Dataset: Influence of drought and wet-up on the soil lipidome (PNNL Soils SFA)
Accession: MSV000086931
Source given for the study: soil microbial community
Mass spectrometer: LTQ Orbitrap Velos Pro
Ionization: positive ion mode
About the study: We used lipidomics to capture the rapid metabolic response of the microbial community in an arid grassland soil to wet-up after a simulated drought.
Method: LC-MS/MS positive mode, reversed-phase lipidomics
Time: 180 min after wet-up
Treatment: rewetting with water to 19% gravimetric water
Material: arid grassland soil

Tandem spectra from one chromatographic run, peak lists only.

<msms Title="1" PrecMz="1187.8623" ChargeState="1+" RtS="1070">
<m_z>423.1887 762.8246 876.7208 937.8591 1040.8627 1049.9618 1129.9679 1133.9325 1141.9733 1152.2026 1152.9198 1159.8219 1169.9210 1170.6421</m_z>
<height>8 8 9 10 8 11 11 8 9 18 8 10 100 17</height>
</msms>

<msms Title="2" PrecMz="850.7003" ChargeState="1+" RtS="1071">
<m_z>688.7582 696.7330 704.0513 728.8030 787.6464 790.7316 792.7732 804.5410 814.8746 815.8245 818.7895 822.8771 832.7331 833.6939</m_z>
<height>3 7 3 3 3 4 4 3 12 4 5 4 100 14</height>
</msms>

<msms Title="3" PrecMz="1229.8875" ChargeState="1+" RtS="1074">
<m_z>307.2929 481.7048 729.0125 729.7772 761.6985 852.7822 951.8041 1020.7834 1084.8766 1112.8817 1194.0006 1197.7831 1211.9359 1212.9237</m_z>
<height>8 7 17 24 8 9 12 8 11 12 26 7 100 14</height>
</msms>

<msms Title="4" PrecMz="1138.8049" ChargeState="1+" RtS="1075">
<m_z>95.9351 105.9384 264.8234 349.8504 375.3765 411.7104 511.8012 547.4557 632.5381 643.3809 661.4091 729.8834 792.8025 1138.8071</m_z>
<height>6 6 6 6 6 6 6 8 17 11 7 7 7 100</height>
</msms>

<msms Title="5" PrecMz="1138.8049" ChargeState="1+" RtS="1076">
<m_z>592.3369 625.3272 643.3981 657.3975 661.4006 675.3982 955.6447 973.7960 1080.8650 1120.8358 1138.8212</m_z>
<height>6 7 48 3 100 4 3 3 5 25 16</height>
</msms>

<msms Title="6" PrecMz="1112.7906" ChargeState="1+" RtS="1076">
<m_z>592.3807 625.3988 629.4826 643.4231 647.4377 661.4205 662.5507 675.5306 679.5574 766.7219 947.8265 1094.8469</m_z>
<height>5 6 10 50 18 100 3 3 3 4 5 36</height>
</msms>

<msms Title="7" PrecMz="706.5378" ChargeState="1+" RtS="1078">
<m_z>183.9978 429.2451 687.7394 688.7925 689.5579</m_z>
<height>100 2 4 18 41</height>
</msms>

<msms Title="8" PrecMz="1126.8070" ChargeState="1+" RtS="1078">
<m_z>625.4340 643.4385 661.4261 675.4482 1090.8860 1108.9525</m_z>
<height>4 23 100 4 3 17</height>
</msms>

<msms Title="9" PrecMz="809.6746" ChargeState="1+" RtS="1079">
<m_z>124.9989 184.0730 185.0767 186.0773</m_z>
<height>2 100 32 24</height>
</msms>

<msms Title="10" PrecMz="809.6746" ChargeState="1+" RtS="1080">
<m_z>184.0892 185.0985 282.2639 306.3789 696.6329 707.5518 728.7363 749.8737 751.5160 763.7073 773.6708 781.6688 791.6766 792.7639</m_z>
<height>17 9 3 4 66 13 14 3 5 6 15 3 100 10</height>
</msms>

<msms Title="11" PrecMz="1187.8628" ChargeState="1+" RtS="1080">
<m_z>569.1985 643.4961 661.7278 662.4756 663.5173 664.2395 677.8519 1093.6677 1128.7177 1129.9358 1151.9073 1169.8679 1170.8723 1187.8732</m_z>
<height>4 5 8 10 9 11 5 4 4 44 13 67 6 100</height>
</msms>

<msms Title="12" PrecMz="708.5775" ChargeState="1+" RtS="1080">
<m_z>184.0888 185.0808 454.4434 472.4404 473.4612 528.5830 567.5350 689.6840 690.7042</m_z>
<height>20 4 35 100 3 3 3 6 16</height>
</msms>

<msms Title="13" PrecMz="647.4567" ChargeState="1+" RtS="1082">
<m_z>339.2834 381.4449 383.4285 395.3564 401.2645 535.4026 563.4755 591.4481 592.2048 619.5021 629.6088</m_z>
<height>16 2 2 7 4 15 5 100 3 17 5</height>
</msms>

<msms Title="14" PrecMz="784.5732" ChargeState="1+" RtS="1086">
<m_z>183.9916 184.9802 186.0036 594.6749 766.7368</m_z>
<height>100 24 9 5 12</height>
</msms>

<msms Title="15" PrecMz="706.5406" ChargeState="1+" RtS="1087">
<m_z>165.0338 184.0163 364.3431 429.4418 551.6012 687.7682 688.8227 689.5652 690.2603</m_z>
<height>2 86 3 8 3 6 25 100 3</height>
</msms>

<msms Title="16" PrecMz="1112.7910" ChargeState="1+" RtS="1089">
<m_z>592.4582 625.4493 643.4196 661.4418 679.5592 929.8218 947.8652 1094.9205</m_z>
<height>5 6 47 100 2 3 4 18</height>
</msms>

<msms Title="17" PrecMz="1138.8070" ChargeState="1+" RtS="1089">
<m_z>592.3488 625.4138 643.4011 657.4839 661.3979 662.0778 675.4207 955.8031 973.7366 1120.8242</m_z>
<height>4 7 53 5 100 2 6 2 4 21</height>
</msms>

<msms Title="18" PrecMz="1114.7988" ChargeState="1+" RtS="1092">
<m_z>593.5944 626.4959 643.4861 644.5084 645.4964 661.4682 662.4617 663.4633 949.9297 983.9460 1001.9200 1078.9370 1096.8754 1097.7295</m_z>
<height>3 4 20 46 31 46 100 70 8 4 6 3 53 3</height>
</msms>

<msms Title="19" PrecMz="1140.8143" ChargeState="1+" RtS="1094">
<m_z>593.3716 626.4725 643.4327 644.4089 645.3748 658.4398 661.3938 662.4654 663.3968 676.5012 677.5612 957.7844 975.8837 1122.8635</m_z>
<height>5 8 27 46 37 4 42 100 60 5 5 4 5 47</height>
</msms>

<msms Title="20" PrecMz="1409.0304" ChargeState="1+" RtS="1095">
<m_z>1233.0634 1234.0876</m_z>
<height>100 88</height>
</msms>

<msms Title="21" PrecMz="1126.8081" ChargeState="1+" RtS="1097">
<m_z>592.4748 625.3901 643.3718 657.4704 661.3885 675.4173 961.6849 1108.8990 1126.8029</m_z>
<height>5 7 43 9 100 17 3 29 24</height>
</msms>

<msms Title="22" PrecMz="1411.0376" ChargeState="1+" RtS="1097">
<m_z>1233.3385 1234.1547 1235.1144 1236.1030</m_z>
<height>13 100 63 16</height>
</msms>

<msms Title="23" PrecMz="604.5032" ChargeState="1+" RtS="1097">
<m_z>227.2139 247.2814 255.2664 265.2235 266.2312 321.2744 375.2892 376.3438 544.5490 545.5558 568.4727 585.5468 586.5701 587.5215</m_z>
<height>20 10 21 36 18 13 48 44 42 11 10 16 100 51</height>
</msms>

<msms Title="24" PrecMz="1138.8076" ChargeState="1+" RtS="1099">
<m_z>592.3795 625.4333 643.3726 657.5261 661.3676 662.2295 675.3887 679.4211 955.9255 973.6990 1102.8093 1120.8418</m_z>
<height>5 6 49 3 100 4 5 2 2 4 2 20</height>
</msms>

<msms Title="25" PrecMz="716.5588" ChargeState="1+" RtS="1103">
<m_z>183.9971 554.5607 561.5162 574.6592 575.5592 680.6859 697.6968 698.6793</m_z>
<height>84 32 100 2 8 7 14 61</height>
</msms>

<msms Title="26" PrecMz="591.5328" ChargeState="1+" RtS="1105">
<m_z>95.0851 97.1007 109.1009 111.1165 121.1009 123.1166 135.1167 137.1324 149.1321 151.1478 183.1377 247.2416 265.2521 591.5259</m_z>
<height>48 28 38 14 17 21 17 12 10 7 8 7 18 100</height>
</msms>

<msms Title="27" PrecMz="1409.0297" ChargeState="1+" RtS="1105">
<m_z>1233.0200 1233.9954</m_z>
<height>100 92</height>
</msms>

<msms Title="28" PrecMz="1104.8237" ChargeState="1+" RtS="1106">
<m_z>478.3586 558.4594 591.3781 609.4014 627.3961 645.4371 955.8674 973.7012 1086.8177</m_z>
<height>2 5 5 44 100 3 3 4 23</height>
</msms>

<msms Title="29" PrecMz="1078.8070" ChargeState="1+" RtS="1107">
<m_z>558.5012 591.3701 609.4120 627.4758 645.5657 929.8223 947.7837 1060.8582</m_z>
<height>5 4 40 100 3 3 7 29</height>
</msms>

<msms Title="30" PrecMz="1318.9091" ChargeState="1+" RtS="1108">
<m_z>413.4075 437.8230 579.6964 825.8485 851.8149 887.7527 906.0532 914.3091 984.9186 1020.0046 1260.4004 1283.0791 1288.4574 1301.0737</m_z>
<height>40 52 40 38 58 100 62 51 43 47 41 65 49 86</height>
</msms>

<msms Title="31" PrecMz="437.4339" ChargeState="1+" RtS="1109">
<m_z>97.1128 109.0918 123.0623 137.1259 151.1260 163.1069 165.1363 305.2808 345.3758 363.4116 381.3087 401.3838 402.0693 419.4050</m_z>
<height>5 6 5 5 3 3 3 3 3 4 3 49 3 100</height>
</msms>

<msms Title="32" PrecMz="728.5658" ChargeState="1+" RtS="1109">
<m_z>95.0850 168.0780 184.0730 302.2835 303.2870 362.3042 363.3078 551.5010 569.5115 587.5212</m_z>
<height>2 3 100 5 5 3 4 8 15 16</height>
</msms>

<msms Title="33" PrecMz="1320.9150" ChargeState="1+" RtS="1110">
<m_z>444.2850 548.2669 749.0023 842.0967 853.6794 881.6461 889.0968 945.6287 958.7798 1119.5474 1131.0856 1284.9983 1288.9703 1303.1278</m_z>
<height>32 29 30 42 50 31 37 49 28 29 51 84 50 100</height>
</msms>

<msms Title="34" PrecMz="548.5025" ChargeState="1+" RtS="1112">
<m_z>259.2322 272.2036 276.2207 277.2174 294.2551 310.2082 314.3109 368.2788 518.5175 530.5214 531.4579</m_z>
<height>17 13 13 10 5 5 3 19 9 100 2</height>
</msms>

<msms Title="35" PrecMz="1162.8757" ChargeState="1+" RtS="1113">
<m_z>110.0394 296.1949 333.1444 465.5041 478.4347 496.3119 547.4490 591.3906 609.3941 627.4128 638.2363 660.5366 733.8319 778.0128</m_z>
<height>14 19 15 15 15 23 24 21 100 25 17 22 15 14</height>
</msms>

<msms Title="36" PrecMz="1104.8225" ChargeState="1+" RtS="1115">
<m_z>478.3126 478.4322 496.3225 524.7255 547.4448 572.1833 609.3940 614.5167 632.5325 660.5345 833.2962 885.2407 928.2500 1088.8629</m_z>
<height>33 41 39 34 47 34 39 42 100 34 30 34 35 38</height>
</msms>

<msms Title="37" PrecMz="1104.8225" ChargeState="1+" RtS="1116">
<m_z>558.3497 591.3871 609.3899 627.4560 645.4893 955.9651 973.7528 1086.8176</m_z>
<height>5 6 45 100 3 2 5 21</height>
</msms>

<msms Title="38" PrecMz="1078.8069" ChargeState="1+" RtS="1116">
<m_z>201.1238 296.1950 314.2074 424.4154 452.4097 478.3045 496.3123 521.4297 539.4409 591.3847 606.5201 609.3970 627.4067 634.5168</m_z>
<height>24 28 23 32 23 21 25 76 21 42 52 100 31 35</height>
</msms>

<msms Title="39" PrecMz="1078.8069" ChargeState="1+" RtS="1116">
<m_z>496.3629 558.4352 591.3778 609.4282 627.4373 645.4846 929.9470 947.8300 1060.8318 1061.8260</m_z>
<height>2 4 4 42 100 4 2 6 31 2</height>
</msms>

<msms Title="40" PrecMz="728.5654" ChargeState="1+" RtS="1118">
<m_z>95.0850 104.1066 123.1169 168.0782 184.0730 302.2823 303.2886 363.3088 490.3801 551.4985 569.5125 587.5215</m_z>
<height>3 3 3 5 100 3 2 2 2 5 9 11</height>
</msms>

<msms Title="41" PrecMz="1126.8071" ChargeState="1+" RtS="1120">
<m_z>592.3826 625.4119 643.4179 661.3896 675.4450 679.4066 943.7691 961.8363 1108.9081</m_z>
<height>6 4 49 100 3 2 2 4 18</height>
</msms>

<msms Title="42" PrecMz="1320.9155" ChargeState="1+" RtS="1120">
<m_z>314.1800 407.4485 508.4250 764.9774 768.5409 1010.8642 1223.0710 1252.8113 1268.0507 1284.9626 1286.1188 1302.0968 1303.0931 1304.0311</m_z>
<height>20 20 24 22 22 30 22 38 20 33 37 20 100 25</height>
</msms>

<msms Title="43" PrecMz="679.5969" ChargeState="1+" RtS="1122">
<m_z>116.0703 152.0565 153.0605 184.0730 185.0768 338.2684 356.2788 366.2997 397.3417 425.3727 679.5963</m_z>
<height>6 11 1 6 1 34 2 4 8 1 100</height>
</msms>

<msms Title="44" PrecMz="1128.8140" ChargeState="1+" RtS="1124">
<m_z>643.4882 644.4512 645.4606 657.5875 658.5109 659.5300 661.4175 662.4075 663.4228 675.4288 676.4351 677.4556 963.8973 1110.9360</m_z>
<height>23 49 34 5 9 7 48 100 69 8 16 15 4 46</height>
</msms>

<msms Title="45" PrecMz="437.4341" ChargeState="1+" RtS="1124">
<m_z>95.0759 109.0580 111.1417 137.0327 149.1460 151.1170 165.1722 331.3852 337.3398 345.3680 377.4246 401.4104 419.4134 437.4304</m_z>
<height>4 4 3 2 2 2 2 2 2 2 2 19 47 100</height>
</msms>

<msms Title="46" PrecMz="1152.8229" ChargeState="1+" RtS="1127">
<m_z>592.3572 606.4279 625.4440 639.4443 643.3918 657.3893 661.3890 675.3892 987.7161 1134.8013</m_z>
<height>2 5 3 4 21 50 36 100 5 30</height>
</msms>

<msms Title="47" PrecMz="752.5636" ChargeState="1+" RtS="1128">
<m_z>104.1066 132.1015 166.0625 184.0730 466.3280 514.3283 752.5670</m_z>
<height>25 2 3 100 5 2 62</height>
</msms>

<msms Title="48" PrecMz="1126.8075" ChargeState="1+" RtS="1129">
<m_z>592.4702 625.4364 643.3947 657.4393 661.3812 662.1721 675.4025 943.7474 961.8529 1108.8154</m_z>
<height>3 5 45 16 100 4 33 2 3 26</height>
</msms>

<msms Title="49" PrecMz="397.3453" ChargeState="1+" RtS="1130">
<m_z>135.0284 149.1425 161.1658 163.1021 175.0737 177.0954 189.1079 191.1052 257.2305 261.1994 271.1548 275.2906 339.2996 379.2563</m_z>
<height>5 7 6 25 7 16 5 7 6 100 7 5 9 26</height>
</msms>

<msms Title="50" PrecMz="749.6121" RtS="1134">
<m_z>245.1689 358.2523 505.5542 523.4895 608.5752 618.5952 636.5624 650.6074 689.5966 707.8565 721.6985 731.6066</m_z>
<height>9 6 9 3 3 13 100 4 2 2 3 19</height>
</msms>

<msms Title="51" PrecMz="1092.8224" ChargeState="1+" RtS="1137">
<m_z>191.0922 206.8396 296.1924 397.2437 535.4367 591.3834 596.9488 597.9496 602.5234 603.1514 609.4016 620.5338 649.9608 657.1999</m_z>
<height>46 46 100 63 79 64 46 48 53 60 76 93 48 45</height>
</msms>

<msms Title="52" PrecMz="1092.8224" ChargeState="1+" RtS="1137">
<m_z>478.3265 558.4070 591.3707 609.3600 623.4451 627.4033 641.4134 645.4639 943.7450 961.7990 1074.8787</m_z>
<height>2 5 5 41 3 100 10 3 3 5 22</height>
</msms>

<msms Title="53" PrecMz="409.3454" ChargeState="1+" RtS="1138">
<m_z>133.1373 173.0232 175.0711 189.1701 203.1824 217.1575 269.1662 271.1688 273.1795 311.2466 325.2089 351.2545 391.3342 409.3467</m_z>
<height>23 15 16 49 16 17 39 58 81 22 49 32 100 25</height>
</msms>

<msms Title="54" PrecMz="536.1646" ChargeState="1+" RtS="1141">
<m_z>147.0655 149.0446 221.0842 223.0633 239.0944 281.0505 299.0612 326.9653 341.0174 344.9759 355.0697 359.0278 415.0360 503.1071</m_z>
<height>23 30 13 9 2 100 40 14 16 10 2 6 42 2</height>
</msms>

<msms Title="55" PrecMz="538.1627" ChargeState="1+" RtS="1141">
<m_z>147.0654 149.0446 151.0412 221.0840 281.0505 282.0509 283.0478 299.0609 300.0617 301.0583 328.9625 343.0150 346.9730 417.0341</m_z>
<height>34 45 11 16 84 39 100 31 16 40 19 19 13 70</height>
</msms>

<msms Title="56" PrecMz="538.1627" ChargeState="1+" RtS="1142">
<m_z>281.0300 282.0272 283.0328 504.4282 505.1568 520.0847 521.0713 521.7242</m_z>
<height>10 6 13 7 42 14 100 3</height>
</msms>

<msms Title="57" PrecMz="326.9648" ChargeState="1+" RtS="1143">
<m_z>145.0412 146.8828 173.1889 202.1205 251.0624 269.0942 271.2032 280.2598 285.0982 285.7112 291.2295 299.3314 308.3149 309.2355</m_z>
<height>15 21 16 38 28 16 49 18 32 18 53 33 39 100</height>
</msms>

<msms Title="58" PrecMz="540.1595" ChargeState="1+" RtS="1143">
<m_z>147.0653 149.0446 149.0621 151.0412 281.0504 282.0511 283.0477 284.0482 285.0449 301.0583 303.0554 417.0350 418.0341 419.0317</m_z>
<height>26 35 19 24 29 30 100 33 41 43 20 18 18 61</height>
</msms>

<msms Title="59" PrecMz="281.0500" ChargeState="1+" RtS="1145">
<m_z>148.9375 161.0169 185.1105 198.0962 225.1501 235.1220 239.0016 246.2042 254.9738 263.2893 264.1452 265.0323 266.0340 267.0757</m_z>
<height>6 10 18 10 30 7 8 10 16 100 12 50 22 26</height>
</msms>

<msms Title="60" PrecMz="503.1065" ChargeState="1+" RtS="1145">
<m_z>147.0653 149.0446 167.0556 221.0840 239.0939 281.0504 299.0610 324.9869 326.9649 341.0171 344.9758 359.0278 415.0356</m_z>
<height>55 67 3 27 4 100 37 2 37 26 23 10 48</height>
</msms>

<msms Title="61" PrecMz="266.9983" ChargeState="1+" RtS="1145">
<m_z>250.9837</m_z>
<height>100</height>
</msms>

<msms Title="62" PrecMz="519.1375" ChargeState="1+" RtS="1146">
<m_z>264.2016 280.9797 297.0645 298.9362 415.0731 500.4934 501.4816 503.0548</m_z>
<height>5 67 3 7 4 5 4 100</height>
</msms>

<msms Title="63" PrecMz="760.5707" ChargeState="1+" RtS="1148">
<m_z>184.0729 185.0764 186.0771 496.3621 498.3777 500.3935</m_z>
<height>100 24 9 3 5 4</height>
</msms>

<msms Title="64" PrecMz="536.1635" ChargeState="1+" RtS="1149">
<m_z>147.0654 149.0446 221.0841 223.0632 239.0945 281.0505 299.0612 326.9652 341.0173 344.9757 355.0691 359.0279 415.0359 503.1066</m_z>
<height>23 30 12 9 2 100 39 14 16 8 2 6 40 2</height>
</msms>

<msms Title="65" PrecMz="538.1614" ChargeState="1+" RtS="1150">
<m_z>147.0653 149.0445 151.0413 221.0838 281.0504 282.0507 283.0475 299.0609 300.0614 301.0582 328.9619 343.0145 346.9734 417.0339</m_z>
<height>34 48 13 13 88 39 100 37 15 39 20 21 13 70</height>
</msms>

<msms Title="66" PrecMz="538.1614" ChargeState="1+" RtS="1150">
<m_z>280.9886 282.0078 283.0015 505.0539 519.8338 521.1104</m_z>
<height>8 4 11 38 3 100</height>
</msms>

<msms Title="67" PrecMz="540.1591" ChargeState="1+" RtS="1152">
<m_z>147.0653 149.0444 149.0617 151.0410 281.0501 282.0508 283.0474 284.0482 285.0446 301.0579 303.0551 417.0338 418.0338 419.0311</m_z>
<height>23 33 19 23 27 28 100 32 42 38 17 18 17 55</height>
</msms>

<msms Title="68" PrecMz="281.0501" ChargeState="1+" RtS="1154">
<m_z>69.1004 97.0709 139.1021 141.0885 147.1082 155.0114 178.0475 189.1061 225.1442 245.3044 263.3169 264.2279 264.9554 266.9544</m_z>
<height>6 11 9 12 5 12 8 16 26 24 100 17 7 18</height>
</msms>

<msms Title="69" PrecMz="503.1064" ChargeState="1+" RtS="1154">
<m_z>147.0652 149.0444 167.0551 221.0837 239.0944 281.0502 299.0608 326.9649 341.0167 344.9755 359.0272 399.0066 415.0355</m_z>
<height>55 70 4 28 6 100 39 36 27 25 10 2 46</height>
</msms>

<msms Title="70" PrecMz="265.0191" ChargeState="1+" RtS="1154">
<m_z>248.9872 249.9961 265.0192</m_z>
<height>1 1 100</height>
</msms>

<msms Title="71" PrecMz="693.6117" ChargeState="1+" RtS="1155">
<m_z>116.0702 184.0730 185.0767 237.2209 352.2841 353.2863 366.2998 370.2946 380.3154 411.3570 439.3890 693.6130</m_z>
<height>4 16 2 1 25 1 2 1 3 6 1 100</height>
</msms>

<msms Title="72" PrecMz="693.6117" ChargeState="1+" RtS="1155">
<m_z>184.0184 352.2775 353.2872 366.3061 370.2832 380.2989 411.3683 412.3549 425.3322 439.4318 538.5869 634.5024 674.6717 675.6293</m_z>
<height>18 100 9 11 6 11 21 3 3 3 4 7 3 10</height>
</msms>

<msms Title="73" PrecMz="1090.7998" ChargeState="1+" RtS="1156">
<m_z>1090.1572 1090.9271</m_z>
<height>23 100</height>
</msms>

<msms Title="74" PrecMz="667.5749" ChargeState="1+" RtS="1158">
<m_z>250.1600 252.1773 324.3123 352.2178 384.3433 386.3559 401.3469 403.4469 526.5661 631.6228 632.6414 648.9010 649.6144 650.5875</m_z>
<height>7 5 13 10 6 14 11 15 6 6 20 12 96 100</height>
</msms>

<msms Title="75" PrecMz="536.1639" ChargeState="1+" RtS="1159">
<m_z>147.0654 149.0445 221.0841 223.0632 262.2523 263.2556 265.2713 281.0504 299.0611 326.9651 341.0170 344.9757 359.0275 415.0358</m_z>
<height>22 30 12 9 3 4 2 100 37 14 16 8 5 40</height>
</msms>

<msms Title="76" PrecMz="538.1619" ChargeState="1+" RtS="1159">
<m_z>147.0654 149.0446 151.0412 221.0842 281.0505 282.0510 283.0477 299.0610 300.0618 301.0580 328.9630 343.0155 346.9729 417.0343</m_z>
<height>37 45 12 15 89 40 100 28 14 38 16 20 12 71</height>
</msms>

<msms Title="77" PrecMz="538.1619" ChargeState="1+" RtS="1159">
<m_z>281.0185 282.0288 283.0480 505.0902 519.6240 521.0869</m_z>
<height>9 5 11 39 3 100</height>
</msms>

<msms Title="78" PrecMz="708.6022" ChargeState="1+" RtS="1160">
<m_z>377.3575 378.3004 395.3027 470.3796 471.4882 528.4314 552.5745 553.5774 567.6138 672.6780 689.6577 690.6823 691.6702 708.6113</m_z>
<height>14 7 6 5 8 4 7 16 11 10 17 100 7 30</height>
</msms>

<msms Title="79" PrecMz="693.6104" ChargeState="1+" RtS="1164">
<m_z>116.0703 184.0731 185.0767 350.2683 351.2716 352.2842 353.2874 366.2999 367.3030 380.3156 381.3185 409.3422 410.3446 693.6131</m_z>
<height>7 7 2 21 8 9 4 7 3 7 3 5 2 100</height>
</msms>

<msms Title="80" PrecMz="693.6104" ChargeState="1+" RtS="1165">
<m_z>184.0871 350.3836 351.3566 352.3609 353.3587 366.3715 367.3795 368.3603 380.4064 381.4133 409.4130 425.4729 634.7044 676.7714</m_z>
<height>9 100 23 48 10 43 10 6 39 10 22 9 11 19</height>
</msms>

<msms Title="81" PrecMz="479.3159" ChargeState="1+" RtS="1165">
<m_z>357.2664 367.3729 395.4346 408.3553 421.4203 423.2610 433.3630 443.4682 444.4453 447.3916 460.4208 461.4400 462.5254 465.4610</m_z>
<height>3 4 3 10 3 5 4 14 3 52 7 100 11 6</height>
</msms>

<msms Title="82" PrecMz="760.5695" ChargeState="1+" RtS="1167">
<m_z>124.9993 184.0729 185.0765 186.0772 236.1485 480.3669 496.3612 498.3777 500.3944</m_z>
<height>2 100 24 10 2 2 4 10 5</height>
</msms>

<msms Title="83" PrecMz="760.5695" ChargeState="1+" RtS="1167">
<m_z>183.9985 184.9594 186.0000 478.4460 480.3973 481.4554 482.3793 496.3196 498.4252 499.3741 500.3748 536.3043 702.6403 742.6309</m_z>
<height>100 26 11 17 31 6 14 17 83 13 36 12 6 27</height>
</msms>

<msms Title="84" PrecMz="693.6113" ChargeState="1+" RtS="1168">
<m_z>116.0702 152.0564 184.0730 185.0766 350.2680 352.2838 366.2995 368.2786 380.3152 409.3418 411.3566 425.3728 439.3886 693.6126</m_z>
<height>4 1 21 3 19 3 3 1 4 5 1 1 1 100</height>
</msms>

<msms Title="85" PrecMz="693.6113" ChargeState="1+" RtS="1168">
<m_z>184.0557 350.2903 351.3522 352.3310 366.3492 368.3827 380.3378 409.3800 439.4771 538.5800 552.6044 634.5931 674.6729 675.6953</m_z>
<height>31 100 10 15 18 6 28 20 6 10 7 9 6 15</height>
</msms>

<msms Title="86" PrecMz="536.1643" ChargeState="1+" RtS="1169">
<m_z>147.0653 149.0445 221.0838 223.0631 262.2522 263.2553 264.2680 281.0503 299.0610 326.9650 341.0170 344.9756 359.0275 415.0356</m_z>
<height>22 28 12 9 3 4 2 100 37 13 15 8 6 39</height>
</msms>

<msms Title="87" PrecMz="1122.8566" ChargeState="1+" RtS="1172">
<m_z>482.4026 559.4274 651.7526 669.9521 687.6611 719.6479 751.6648 752.3867 765.8867 783.7679 1064.6252 1087.0487 1104.9554 1106.0322</m_z>
<height>4 6 6 14 44 100 69 5 7 44 7 13 33 6</height>
</msms>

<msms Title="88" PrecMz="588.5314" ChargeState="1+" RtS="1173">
<m_z>283.2273 342.3486 378.3469 475.4802 534.5251 552.5103 569.6067 570.5541 571.5656</m_z>
<height>2 2 2 5 15 33 8 100 3</height>
</msms>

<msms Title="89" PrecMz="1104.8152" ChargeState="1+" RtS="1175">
<m_z>1104.2520 1104.9113</m_z>
<height>17 100</height>
</msms>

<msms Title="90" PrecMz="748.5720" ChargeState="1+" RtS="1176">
<m_z>184.0730 185.0765 186.0772 486.3777 498.3780 706.6517</m_z>
<height>100 25 10 2 2 5</height>
</msms>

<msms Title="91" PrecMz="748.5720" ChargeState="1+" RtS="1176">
<m_z>184.0040 184.9959 185.9970 468.4776 486.4294 498.4030 586.5964 593.6212 688.7437 705.7570 706.7257 712.6663 729.7446 730.6998</m_z>
<height>100 27 13 5 10 12 4 10 6 4 27 4 6 37</height>
</msms>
